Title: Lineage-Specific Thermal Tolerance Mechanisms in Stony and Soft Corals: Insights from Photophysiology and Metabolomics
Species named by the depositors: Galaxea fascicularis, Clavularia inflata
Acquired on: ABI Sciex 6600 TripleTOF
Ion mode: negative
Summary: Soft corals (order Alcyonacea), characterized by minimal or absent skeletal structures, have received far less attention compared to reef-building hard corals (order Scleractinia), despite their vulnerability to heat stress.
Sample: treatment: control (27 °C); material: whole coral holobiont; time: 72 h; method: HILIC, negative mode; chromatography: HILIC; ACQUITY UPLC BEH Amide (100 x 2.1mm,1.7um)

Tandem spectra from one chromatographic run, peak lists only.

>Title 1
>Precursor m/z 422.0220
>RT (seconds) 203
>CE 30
[280.015,100]
[122.024,54]
[264.033,43]
[201.024,19]

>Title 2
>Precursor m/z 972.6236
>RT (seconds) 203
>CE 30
[912.602,100]

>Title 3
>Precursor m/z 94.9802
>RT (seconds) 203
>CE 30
[76.971,100]
[59.969,12]
[79.957,5]
[75.963,2]

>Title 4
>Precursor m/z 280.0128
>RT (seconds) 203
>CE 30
[78.034,100]
[122.024,81]
[61.989,26]
[80.965,3]

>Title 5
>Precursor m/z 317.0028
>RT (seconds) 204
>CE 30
[159.012,100]
[59.015,61]
[217.003,60]
[141.001,35]
[115.025,28]
[174.990,26]
[173.009,23]
[214.982,19]
[176.898,17]
[97.014,16]
[256.977,16]
[298.984,11]
[122.025,11]

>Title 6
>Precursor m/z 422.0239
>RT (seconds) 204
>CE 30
[280.012,100]
[122.025,59]
[236.022,32]
[264.031,30]

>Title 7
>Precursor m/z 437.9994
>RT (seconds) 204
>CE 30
[280.014,100]
[122.023,27]

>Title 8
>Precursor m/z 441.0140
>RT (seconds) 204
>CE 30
[217.004,100]
[201.023,29]
[173.011,18]
[59.019,3]

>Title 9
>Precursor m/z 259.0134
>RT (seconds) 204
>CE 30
[198.992,100]
[96.962,93]
[59.016,27]

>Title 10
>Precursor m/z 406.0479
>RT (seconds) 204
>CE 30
[122.027,100]
[264.045,60]
[78.032,5]
[78.039,4]

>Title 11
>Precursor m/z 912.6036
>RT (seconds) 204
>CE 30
[912.610,100]
[750.554,3]
[179.056,1]
[909.691,1]
[341.120,1]

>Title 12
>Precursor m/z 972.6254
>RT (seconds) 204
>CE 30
[912.609,100]

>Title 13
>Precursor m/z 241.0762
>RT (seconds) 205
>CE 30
[241.077,100]
[79.954,43]
[114.976,43]
[61.990,32]
[59.016,28]
[115.035,26]

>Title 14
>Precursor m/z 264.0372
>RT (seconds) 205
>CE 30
[78.033,100]
[122.025,87]

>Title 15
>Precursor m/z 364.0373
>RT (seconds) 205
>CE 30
[122.027,100]
[61.986,93]
[222.029,40]

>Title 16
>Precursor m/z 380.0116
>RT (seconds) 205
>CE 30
[280.010,100]
[259.961,60]
[319.988,40]
[301.984,39]
[61.992,24]
[204.025,21]
[319.963,13]

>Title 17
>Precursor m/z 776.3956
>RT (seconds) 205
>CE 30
[122.026,100]
[673.317,78]
[397.121,60]
[275.203,50]
[673.349,26]

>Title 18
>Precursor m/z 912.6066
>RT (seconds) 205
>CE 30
[912.611,100]
[750.551,1]
[750.579,1]
[909.711,1]
[179.056,1]

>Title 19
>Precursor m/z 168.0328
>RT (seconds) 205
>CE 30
[79.955,100]

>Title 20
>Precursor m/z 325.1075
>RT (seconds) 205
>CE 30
[325.103,100]
[223.042,54]
[151.027,42]
[124.005,14]
[124.013,5]

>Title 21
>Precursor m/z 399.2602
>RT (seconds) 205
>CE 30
[399.263,100]
[116.072,51]
[355.262,16]
[59.015,13]
[151.020,13]
[355.276,12]
[194.117,11]
[217.000,9]
[152.033,8]
[284.235,7]
[185.164,6]
[242.183,3]
[115.090,2]
[87.060,2]

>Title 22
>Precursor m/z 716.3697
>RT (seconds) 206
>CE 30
[61.990,100]
[399.137,71]
[656.395,36]
[653.373,18]

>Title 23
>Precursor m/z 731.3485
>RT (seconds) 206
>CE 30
[415.141,100]
[397.136,35]
[273.189,6]
[671.313,4]
[235.079,3]
[253.093,3]
[273.177,3]

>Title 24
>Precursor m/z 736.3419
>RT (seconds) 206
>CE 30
[61.989,100]
[397.134,38]
[676.371,30]
[398.137,29]
[275.202,17]
[676.328,10]
[416.149,10]
[415.136,8]
[400.145,8]
[736.339,5]
[399.145,5]
[673.359,5]
[418.168,4]
[278.209,4]

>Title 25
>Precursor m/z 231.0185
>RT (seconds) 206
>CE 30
[96.962,100]

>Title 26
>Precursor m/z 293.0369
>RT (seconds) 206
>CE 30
[151.025,100]
[61.988,5]
[232.937,5]

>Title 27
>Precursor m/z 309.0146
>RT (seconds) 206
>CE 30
[151.027,100]
[61.990,49]
[122.030,16]
[108.025,6]

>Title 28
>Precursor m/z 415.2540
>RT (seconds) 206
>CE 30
[371.219,100]
[159.013,23]
[174.994,19]
[385.241,14]
[161.027,9]
[59.016,5]

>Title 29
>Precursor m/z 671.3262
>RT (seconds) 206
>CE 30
[415.144,100]
[397.132,40]
[273.181,17]
[273.203,9]
[229.193,6]
[161.044,5]
[253.100,4]
[235.076,4]
[272.325,3]
[253.087,3]
[397.163,3]
[179.057,2]

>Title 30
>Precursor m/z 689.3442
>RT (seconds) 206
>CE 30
[415.151,100]
[397.138,39]

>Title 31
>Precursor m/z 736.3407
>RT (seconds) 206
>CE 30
[61.989,100]
[398.139,15]
[397.135,14]
[676.366,11]
[736.330,11]
[399.141,8]
[415.156,6]
[676.344,5]
[400.143,4]
[416.146,3]
[277.210,3]
[235.074,2]
[418.160,2]

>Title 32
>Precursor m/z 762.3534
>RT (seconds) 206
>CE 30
[61.989,100]
[762.351,76]
[399.126,28]

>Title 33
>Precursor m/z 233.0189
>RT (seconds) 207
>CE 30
[151.026,100]
[136.939,24]
[61.991,16]
[108.020,11]

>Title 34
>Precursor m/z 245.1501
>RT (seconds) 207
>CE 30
[74.026,100]
[139.062,69]
[42.999,51]
[59.017,45]

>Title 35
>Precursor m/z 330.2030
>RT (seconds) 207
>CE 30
[286.171,100]
[144.023,71]
[130.086,67]
[61.988,33]

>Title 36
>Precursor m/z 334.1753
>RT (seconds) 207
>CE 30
[186.119,100]

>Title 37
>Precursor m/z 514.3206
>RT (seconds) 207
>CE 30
[470.291,100]
[470.313,36]
[514.317,25]
[186.124,19]

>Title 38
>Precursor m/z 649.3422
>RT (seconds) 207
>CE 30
[397.129,100]
[415.131,64]
[251.197,53]
[235.086,32]
[161.046,16]

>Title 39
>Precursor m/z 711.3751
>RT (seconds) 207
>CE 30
[397.136,100]
[651.356,41]
[415.143,31]
[253.216,8]
[673.336,5]
[711.370,5]
[235.088,4]
[125.028,3]
[395.877,3]

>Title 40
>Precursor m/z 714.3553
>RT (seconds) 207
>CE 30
[397.132,100]
[654.381,82]
[61.990,71]
[398.139,47]
[416.148,26]
[714.353,17]
[235.082,16]
[253.095,7]
[415.141,4]

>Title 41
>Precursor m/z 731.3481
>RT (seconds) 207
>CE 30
[415.145,100]
[397.132,49]
[273.180,7]
[671.337,7]
[671.300,2]

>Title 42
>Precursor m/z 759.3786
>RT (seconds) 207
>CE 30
[397.131,100]
[301.213,22]
[415.142,20]
[699.359,16]
[699.380,6]
[699.325,3]
[305.085,3]

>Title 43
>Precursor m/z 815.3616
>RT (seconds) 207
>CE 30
[695.325,100]
[695.300,59]
[141.012,15]
[437.111,14]
[397.134,10]
[695.354,10]
[141.026,4]
[151.026,2]

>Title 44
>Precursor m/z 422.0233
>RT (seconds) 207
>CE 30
[151.027,100]
[59.018,16]

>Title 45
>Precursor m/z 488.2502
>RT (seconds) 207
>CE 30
[443.906,100]

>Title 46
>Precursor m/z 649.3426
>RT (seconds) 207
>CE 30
[397.143,100]
[251.199,80]
[251.216,48]
[235.078,23]
[397.133,20]

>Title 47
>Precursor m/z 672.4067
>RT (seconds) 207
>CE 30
[672.416,100]
[262.093,34]
[416.143,23]
[409.301,21]
[415.145,20]
[274.194,14]
[144.065,13]
[654.389,12]
[397.138,11]
[244.081,6]
[132.068,6]
[190.069,6]
[654.409,6]
[415.172,6]

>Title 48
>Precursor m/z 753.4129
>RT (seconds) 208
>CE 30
[753.408,100]
[122.024,9]
[437.119,8]

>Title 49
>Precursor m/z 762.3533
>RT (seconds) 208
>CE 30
[762.349,100]
[61.989,98]
[702.372,48]
[548.255,14]
[400.151,12]

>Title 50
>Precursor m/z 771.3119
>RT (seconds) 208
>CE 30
[711.315,100]
[711.281,52]
[453.098,38]
[591.249,26]
[771.308,15]
[435.078,11]

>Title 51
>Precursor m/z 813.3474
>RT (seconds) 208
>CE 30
[693.286,100]
[437.114,79]
[753.329,69]

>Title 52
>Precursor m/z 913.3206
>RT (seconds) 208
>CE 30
[853.312,100]
[793.269,48]
[853.290,25]

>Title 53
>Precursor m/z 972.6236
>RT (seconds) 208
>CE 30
[912.597,100]
[912.629,34]

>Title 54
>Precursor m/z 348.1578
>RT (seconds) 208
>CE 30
[61.992,100]

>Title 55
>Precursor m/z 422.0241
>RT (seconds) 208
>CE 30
[122.025,100]

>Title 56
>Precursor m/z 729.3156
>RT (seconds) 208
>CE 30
[669.279,100]

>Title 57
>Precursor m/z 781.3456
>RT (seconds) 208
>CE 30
[721.320,100]
[721.353,100]

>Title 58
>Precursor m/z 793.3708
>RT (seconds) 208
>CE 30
[673.326,100]
[495.095,37]
[673.351,17]

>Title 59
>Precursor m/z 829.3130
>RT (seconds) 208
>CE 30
[829.559,100]

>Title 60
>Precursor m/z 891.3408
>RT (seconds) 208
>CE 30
[711.284,100]
[771.316,45]
[771.343,20]
[216.997,13]
[771.294,7]

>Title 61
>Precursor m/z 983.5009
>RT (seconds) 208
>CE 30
[983.476,100]
[983.515,33]
[983.831,17]

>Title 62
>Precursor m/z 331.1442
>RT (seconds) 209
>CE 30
[151.027,100]
[248.973,90]
[258.928,65]
[258.916,26]

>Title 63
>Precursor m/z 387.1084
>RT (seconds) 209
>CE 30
[59.014,100]

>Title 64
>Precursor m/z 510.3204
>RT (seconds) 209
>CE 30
[384.018,100]
[449.270,68]

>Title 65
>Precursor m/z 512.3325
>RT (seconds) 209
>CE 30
[512.328,100]
[59.014,8]

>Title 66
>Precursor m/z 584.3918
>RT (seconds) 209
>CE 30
[510.364,100]
[510.343,47]

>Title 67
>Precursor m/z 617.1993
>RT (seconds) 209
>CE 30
[572.946,100]
[301.026,5]

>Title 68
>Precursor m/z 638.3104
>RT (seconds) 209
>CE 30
[464.306,100]

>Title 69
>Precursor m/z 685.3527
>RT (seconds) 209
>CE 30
[397.131,100]
[625.337,33]
[415.134,18]
[625.361,13]
[625.315,8]
[415.162,6]
[227.193,5]
[415.179,4]
[235.085,3]
[227.205,2]

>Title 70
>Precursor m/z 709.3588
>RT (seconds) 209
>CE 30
[397.134,100]
[649.329,97]
[415.139,16]
[417.137,14]
[235.082,12]
[649.373,10]
[398.143,8]
[673.322,7]
[251.207,2]

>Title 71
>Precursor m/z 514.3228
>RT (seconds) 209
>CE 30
[470.299,100]
[514.325,9]
[186.126,5]
[426.308,3]
[339.211,2]

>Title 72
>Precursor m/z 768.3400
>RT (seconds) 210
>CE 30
[768.346,100]
[724.321,31]
[708.314,4]
[750.319,3]
[648.295,2]
[724.358,1]
[724.262,1]

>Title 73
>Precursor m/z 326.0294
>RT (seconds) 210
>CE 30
[140.034,100]

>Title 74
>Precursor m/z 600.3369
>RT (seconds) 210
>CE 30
[526.298,100]
[307.187,80]
[481.244,26]
[59.015,3]

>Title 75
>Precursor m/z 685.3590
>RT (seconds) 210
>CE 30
[397.135,100]
[625.348,22]
[415.150,15]
[625.321,11]
[287.191,8]
[287.210,4]

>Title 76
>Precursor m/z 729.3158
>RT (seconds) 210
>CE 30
[669.297,100]

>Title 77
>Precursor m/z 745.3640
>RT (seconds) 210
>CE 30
[397.124,100]
[415.127,77]
[217.007,74]
[685.307,66]
[415.148,38]
[685.265,33]
[685.325,33]

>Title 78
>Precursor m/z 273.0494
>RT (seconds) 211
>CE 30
[61.031,100]

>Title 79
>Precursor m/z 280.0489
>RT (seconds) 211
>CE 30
[280.047,100]
[80.966,40]
[61.990,34]
[79.957,24]
[190.025,21]
[120.994,16]

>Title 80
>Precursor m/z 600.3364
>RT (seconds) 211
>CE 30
[526.295,100]
[526.321,75]
[600.341,43]
[307.199,31]

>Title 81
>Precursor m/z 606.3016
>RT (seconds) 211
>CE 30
[532.257,100]
[546.302,39]
[307.191,23]

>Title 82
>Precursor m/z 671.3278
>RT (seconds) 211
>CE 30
[415.143,100]
[397.134,40]
[273.187,14]
[229.201,7]
[179.053,4]
[89.026,3]
[119.033,3]
[273.174,3]
[545.012,3]
[161.046,2]

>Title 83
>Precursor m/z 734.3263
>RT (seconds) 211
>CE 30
[397.134,100]
[398.139,61]
[415.146,25]
[674.352,21]
[416.150,18]
[276.204,18]
[61.988,14]
[275.199,13]
[235.081,3]

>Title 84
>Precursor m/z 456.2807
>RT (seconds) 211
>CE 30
[456.276,100]

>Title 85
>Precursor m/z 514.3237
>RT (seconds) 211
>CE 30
[470.297,100]
[514.330,8]
[186.123,8]
[130.085,5]
[187.112,2]
[339.198,2]

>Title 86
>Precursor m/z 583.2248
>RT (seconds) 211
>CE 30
[523.215,100]
[359.021,21]
[509.326,20]

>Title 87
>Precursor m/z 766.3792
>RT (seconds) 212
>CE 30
[722.354,100]
[722.325,12]
[397.121,11]
[722.415,10]
[275.198,9]

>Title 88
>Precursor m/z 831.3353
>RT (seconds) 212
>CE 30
[711.284,100]
[771.313,62]
[711.310,60]
[453.096,40]
[771.302,16]

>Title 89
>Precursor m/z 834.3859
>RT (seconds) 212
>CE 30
[834.415,100]
[834.384,38]
[834.462,10]

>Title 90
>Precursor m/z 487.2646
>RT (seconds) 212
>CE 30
[487.270,100]
[201.022,43]
[302.154,18]
[202.988,14]
[203.014,14]
[59.015,8]

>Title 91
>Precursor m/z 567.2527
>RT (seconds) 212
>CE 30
[507.229,100]
[322.169,22]
[471.005,20]
